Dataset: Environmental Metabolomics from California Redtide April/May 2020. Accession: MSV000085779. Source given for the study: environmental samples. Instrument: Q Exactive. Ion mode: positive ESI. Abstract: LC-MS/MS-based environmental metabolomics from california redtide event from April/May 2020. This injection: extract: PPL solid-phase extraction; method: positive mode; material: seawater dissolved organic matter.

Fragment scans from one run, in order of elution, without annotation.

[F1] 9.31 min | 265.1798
[265.1791, 100]
[247.1693, 67]
[229.1588, 30]
[219.1743, 35]
[205.1224, 18]
[201.1639, 16]
[189.1639, 25]
[189.1276, 17]
[187.1482, 21]
[187.1119, 16]
[173.1326, 18]
[163.1117, 16]
[159.1169, 32]
[149.1325, 36]
[149.0962, 25]
[147.1169, 25]
[145.1012, 30]
[137.0963, 16]
[135.1169, 27]
[135.0806, 18]
[133.1013, 34]
[125.0963, 19]
[123.1171, 37]
[123.0807, 33]
[121.1014, 39]
[119.0858, 35]
[111.0808, 17]
[109.1016, 78]
[109.0652, 21]
[107.0859, 51]
[105.0703, 16]
[97.0653, 16]
[95.0861, 63]
[93.0704, 24]
[83.0862, 19]
[81.0705, 35]

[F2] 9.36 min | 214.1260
[214.1260, 50]
[102.0012, 100]

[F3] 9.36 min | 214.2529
[214.2529, 33]
[102.0012, 100]

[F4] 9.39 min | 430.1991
[413.1710, 11]
[381.1464, 100]
[377.2706, 5]
[345.1704, 6]
[327.1591, 7]
[321.1250, 4]
[303.1592, 9]
[299.1653, 7]
[285.1480, 8]
[219.1016, 4]
[207.0652, 6]
[165.0547, 7]
[161.0962, 5]
[159.1170, 4]
[149.0962, 5]
[139.1137, 4]
[137.0981, 9]
[135.1190, 5]
[133.1033, 6]
[125.0982, 5]
[123.1189, 6]
[123.0826, 14]
[121.1033, 9]
[121.0669, 5]
[119.0877, 6]
[113.0618, 7]
[111.0826, 5]
[109.1033, 12]
[109.0669, 8]
[107.0876, 8]
[105.0720, 4]
[99.0462, 5]
[97.0669, 8]
[95.0877, 10]
[93.0720, 5]
[81.0720, 6]

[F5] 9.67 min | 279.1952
[279.1943, 100]
[261.1848, 23]
[237.1848, 13]
[221.1533, 19]
[219.1379, 31]
[203.1431, 14]
[173.1324, 14]
[163.1117, 23]
[161.1325, 16]
[159.1168, 21]
[149.1325, 18]
[149.0961, 12]
[147.1168, 17]
[145.1012, 15]
[137.1326, 15]
[137.0962, 16]
[135.1169, 36]
[135.0806, 13]
[133.1013, 22]
[125.0962, 15]
[123.1170, 37]
[123.0807, 39]
[121.1014, 44]
[119.0858, 24]
[113.0600, 12]
[111.0808, 18]
[111.0444, 18]
[109.1015, 88]
[109.0651, 16]
[107.0859, 44]
[105.0702, 14]
[97.0653, 13]
[95.0860, 69]
[93.0704, 25]
[83.0861, 20]
[81.0705, 40]

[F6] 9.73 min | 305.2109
[305.2095, 78]
[287.2005, 16]
[287.1640, 11]
[245.1536, 12]
[189.1273, 10]
[185.1325, 13]
[175.1118, 14]
[173.1325, 11]
[163.1118, 10]
[161.1324, 11]
[161.0961, 13]
[159.1168, 14]
[149.1325, 14]
[149.0961, 15]
[147.1169, 16]
[145.1011, 13]
[137.0960, 15]
[137.0598, 100]
[135.1169, 13]
[135.0805, 13]
[133.1013, 18]
[123.1170, 15]
[123.0807, 35]
[121.1014, 25]
[119.0857, 18]
[111.0808, 10]
[111.0444, 17]
[109.1015, 30]
[109.0652, 22]
[107.0859, 26]
[105.0703, 11]
[95.0860, 30]
[93.0704, 15]
[83.0861, 10]
[83.0497, 10]
[81.0705, 27]

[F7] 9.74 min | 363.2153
[363.2142, 100]
[345.2428, 4]
[305.2088, 9]
[187.0754, 4]
[175.1115, 4]
[173.1320, 4]
[171.1165, 4]
[163.1116, 4]
[161.0959, 5]
[159.1169, 6]
[157.1008, 4]
[149.0960, 5]
[147.1170, 6]
[145.1012, 6]
[137.0962, 5]
[135.1169, 5]
[135.0804, 5]
[133.1012, 8]
[131.0858, 4]
[129.0910, 4]
[125.0963, 4]
[123.1169, 6]
[123.0806, 18]
[121.1013, 9]
[119.0857, 8]
[111.0808, 4]
[109.1015, 14]
[109.0652, 7]
[107.0859, 10]
[105.0702, 5]
[97.0653, 5]
[95.0860, 13]
[95.0497, 4]
[93.0704, 6]
[83.0861, 4]
[81.0704, 7]

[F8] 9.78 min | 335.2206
[335.2195, 100]
[317.2104, 17]
[299.2006, 6]
[247.2033, 8]
[187.1482, 5]
[179.1067, 8]
[173.1326, 7]
[163.1116, 7]
[161.1325, 5]
[161.0960, 6]
[159.1169, 8]
[151.1118, 5]
[149.1324, 6]
[149.0961, 7]
[147.1169, 8]
[145.1013, 6]
[139.0754, 13]
[137.0962, 10]
[135.1168, 8]
[135.0806, 7]
[133.1012, 10]
[125.0963, 6]
[123.1170, 8]
[123.0807, 45]
[121.1014, 16]
[119.0858, 13]
[111.0808, 7]
[109.1015, 20]
[109.0651, 10]
[107.0859, 14]
[105.0703, 6]
[97.0653, 8]
[95.0860, 18]
[93.0703, 8]
[83.0861, 5]
[81.0705, 9]

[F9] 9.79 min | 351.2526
[351.2518, 53]
[333.2431, 30]
[315.2326, 14]
[293.2096, 27]
[179.1068, 19]
[175.1118, 14]
[173.1325, 15]
[163.1117, 18]
[161.1326, 18]
[159.1169, 21]
[151.1119, 16]
[149.1324, 20]
[149.0962, 15]
[147.1169, 24]
[145.1013, 14]
[139.0754, 23]
[137.0962, 41]
[135.1171, 21]
[135.0805, 14]
[133.1012, 30]
[125.0963, 18]
[123.1170, 27]
[123.0806, 100]
[121.1014, 44]
[119.0858, 31]
[113.0600, 13]
[111.0808, 23]
[109.1015, 61]
[109.0652, 27]
[107.0859, 39]
[105.0702, 14]
[97.0653, 25]
[95.0860, 50]
[93.0704, 23]
[83.0861, 15]
[81.0705, 25]

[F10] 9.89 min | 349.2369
[349.2354, 100]
[331.2265, 18]
[291.1949, 18]
[219.1380, 16]
[175.1117, 14]
[173.1325, 15]
[171.1166, 13]
[163.1118, 15]
[161.1323, 15]
[159.1169, 18]
[155.1067, 19]
[151.1117, 14]
[149.0963, 16]
[147.1168, 20]
[145.1011, 16]
[137.0961, 24]
[135.1169, 17]
[135.0805, 20]
[133.1012, 22]
[131.0856, 14]
[127.0755, 21]
[125.0963, 14]
[123.1170, 18]
[123.0807, 82]
[121.1014, 34]
[119.0858, 24]
[111.0807, 23]
[109.1015, 39]
[109.0652, 26]
[107.0859, 29]
[105.0703, 22]
[97.0652, 17]
[95.0860, 36]
[93.0704, 19]
[83.0861, 14]
[81.0705, 21]

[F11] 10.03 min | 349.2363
[349.2356, 100]
[331.2639, 17]
[331.2267, 13]
[179.1067, 9]
[175.1117, 9]
[173.1324, 9]
[163.1118, 11]
[161.1324, 11]
[159.1169, 15]
[153.0910, 9]
[151.1116, 9]
[149.1324, 9]
[149.0962, 13]
[147.1169, 13]
[145.1014, 12]
[139.0753, 8]
[137.0963, 18]
[135.1169, 14]
[135.0806, 14]
[133.1013, 20]
[125.0963, 11]
[123.1171, 17]
[123.0807, 51]
[121.1015, 26]
[119.0858, 21]
[113.0600, 8]
[111.0809, 14]
[109.1015, 32]
[109.0652, 17]
[107.0860, 27]
[105.0703, 12]
[97.0653, 13]
[95.0861, 31]
[93.0704, 16]
[83.0861, 12]
[81.0705, 17]

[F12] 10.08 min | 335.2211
[335.2200, 54]
[317.2480, 7]
[317.2112, 14]
[282.2145, 7]
[277.1802, 7]
[197.1172, 15]
[179.1066, 8]
[177.1275, 7]
[173.1325, 7]
[163.1118, 9]
[161.1324, 8]
[159.1169, 12]
[149.1324, 9]
[149.0961, 7]
[147.1168, 10]
[145.1013, 8]
[139.0754, 28]
[137.0961, 19]
[135.1169, 11]
[135.0806, 8]
[133.1013, 15]
[125.0962, 9]
[123.1169, 17]
[123.0807, 100]
[121.1014, 22]
[119.0858, 18]
[111.0808, 15]
[109.1016, 39]
[109.0652, 12]
[107.0859, 19]
[105.0703, 7]
[97.0653, 13]
[95.0860, 30]
[93.0704, 10]
[83.0862, 7]
[81.0705, 15]

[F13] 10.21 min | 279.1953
[279.1940, 68]
[261.2208, 16]
[261.1845, 16]
[251.0703, 17]
[247.1694, 54]
[223.0753, 29]
[219.1743, 44]
[203.1797, 16]
[201.1640, 21]
[195.0805, 16]
[173.1324, 16]
[167.0854, 17]
[163.1118, 26]
[161.1324, 18]
[159.1168, 26]
[149.1326, 32]
[149.0234, 62]
[147.1170, 19]
[145.1013, 22]
[139.1118, 20]
[137.1325, 19]
[137.0962, 44]
[135.1169, 34]
[133.1013, 24]
[125.0963, 18]
[123.1171, 45]
[123.0807, 50]
[121.1014, 58]
[119.0859, 27]
[111.0808, 18]
[109.1016, 100]
[107.0859, 48]
[95.0861, 82]
[93.0704, 24]
[83.0861, 21]
[81.0705, 45]

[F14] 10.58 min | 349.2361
[349.2349, 100]
[331.2633, 13]
[331.2267, 8]
[177.1276, 7]
[175.1119, 8]
[173.1329, 9]
[163.1119, 10]
[161.1326, 10]
[159.1170, 12]
[151.1117, 9]
[149.1326, 11]
[149.0962, 15]
[147.1171, 11]
[145.1013, 10]
[137.1325, 7]
[137.0963, 13]
[135.1169, 16]
[135.0806, 10]
[133.1014, 20]
[125.0962, 9]
[123.1171, 24]
[123.0807, 38]
[121.1014, 28]
[119.0857, 17]
[111.0807, 11]
[109.1015, 43]
[109.0652, 15]
[107.0859, 22]
[105.0704, 9]
[97.0654, 8]
[95.0861, 35]
[93.0705, 13]
[89.0603, 7]
[85.0655, 7]
[83.0861, 12]
[81.0705, 19]

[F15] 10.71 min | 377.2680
[377.2672, 66]
[181.1222, 8]
[177.1268, 7]
[173.1326, 9]
[171.1169, 7]
[163.1484, 7]
[163.1115, 11]
[161.1327, 9]
[159.1169, 11]
[151.1122, 8]
[149.1326, 12]
[149.0961, 8]
[147.1170, 14]
[145.1012, 10]
[139.0755, 7]
[137.1325, 7]
[137.0962, 15]
[135.1168, 12]
[135.0807, 8]
[133.1013, 19]
[125.0963, 11]
[123.1170, 21]
[123.0807, 100]
[121.1014, 31]
[119.0857, 17]
[111.0807, 9]
[109.1016, 37]
[109.0652, 16]
[107.0859, 19]
[105.0702, 9]
[97.0654, 11]
[95.0860, 29]
[93.0704, 11]
[85.0653, 7]
[83.0861, 9]
[81.0705, 15]

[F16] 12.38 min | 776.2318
[445.1213, 5]
[429.0887, 22]
[415.0345, 5]
[373.0804, 10]
[371.1014, 19]
[359.0286, 68]
[355.0698, 93]
[344.9753, 7]
[342.9975, 7]
[341.0195, 7]
[339.0387, 2]
[324.9856, 5]
[303.0207, 12]
[299.0616, 100]
[297.0827, 6]
[285.0095, 73]
[283.0299, 9]
[281.0511, 15]
[268.9784, 20]
[266.9999, 4]
[239.0950, 7]
[227.0219, 9]
[225.0429, 34]
[223.0636, 38]
[221.0847, 3]
[167.0554, 27]
[149.0449, 20]
[114.0733, 5]
[93.0372, 4]
[91.0579, 87]
[75.0268, 4]

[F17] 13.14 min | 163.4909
[159.9694, 4]
[154.9900, 4]
[141.9588, 5]
[140.0298, 4]
[131.9744, 31]
[120.9815, 2]
[113.9640, 100]
[108.9588, 3]
[105.0704, 2]
[102.9708, 4]
[100.0248, 7]
[90.9483, 14]
[84.9603, 16]

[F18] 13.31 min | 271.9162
[271.9166, 2]
[266.9112, 29]
[255.1596, 4]
[255.1228, 4]
[248.9006, 71]
[238.9160, 26]
[237.1851, 3]
[237.1488, 2]
[237.1121, 5]
[230.8903, 9]
[220.9056, 40]
[219.1025, 3]
[210.9212, 42]
[202.8950, 6]
[195.1382, 5]
[195.1022, 3]
[192.9108, 100]
[182.9265, 4]
[174.9001, 36]
[167.1069, 4]
[164.9160, 5]
[146.9050, 2]
[123.0806, 2]
[120.9814, 4]
[111.0444, 4]
[109.1018, 2]
[102.9707, 10]
[95.0861, 2]
[84.9603, 48]

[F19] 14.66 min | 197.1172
[197.1151, 76]
[182.1061, 6]
[180.0882, 6]
[179.1067, 100]
[165.0910, 6]
[161.0962, 40]
[155.1069, 6]
[151.1119, 21]
[151.0757, 12]
[139.0753, 27]
[137.0961, 64]
[137.0600, 23]
[135.1169, 46]
[133.1013, 56]
[125.0599, 6]
[123.1174, 7]
[123.0806, 34]
[121.1015, 14]
[121.0650, 13]
[119.0857, 22]
[113.0600, 7]
[111.0811, 7]
[109.1015, 36]
[109.0652, 17]
[107.0859, 42]
[105.0704, 17]
[99.0446, 6]
[97.0654, 13]
[95.0860, 38]
[95.0497, 11]
[93.0705, 23]
[91.0546, 13]
[85.0654, 6]
[85.0291, 6]
[81.0705, 20]
[79.0548, 6]

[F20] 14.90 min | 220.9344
[203.1441, 3]
[203.1063, 7]
[203.0698, 3]
[179.1200, 5]
[179.1044, 4]
[175.1481, 3]
[175.1115, 7]
[165.0548, 3]
[163.1116, 5]
[163.0756, 4]
[161.1324, 3]
[161.1078, 4]
[161.0961, 12]
[147.1166, 3]
[147.0805, 3]
[137.1074, 4]
[137.0962, 4]
[137.0602, 2]
[135.0805, 2]
[133.1012, 7]
[133.0651, 2]
[123.0803, 5]
[123.0441, 2]
[121.1014, 4]
[119.0859, 4]
[111.0443, 2]
[109.0651, 3]
[107.0859, 3]
[105.0702, 3]
[97.0650, 2]
[95.0858, 2]
[93.0704, 3]
[91.0549, 2]
[90.9772, 100]
[83.0498, 2]
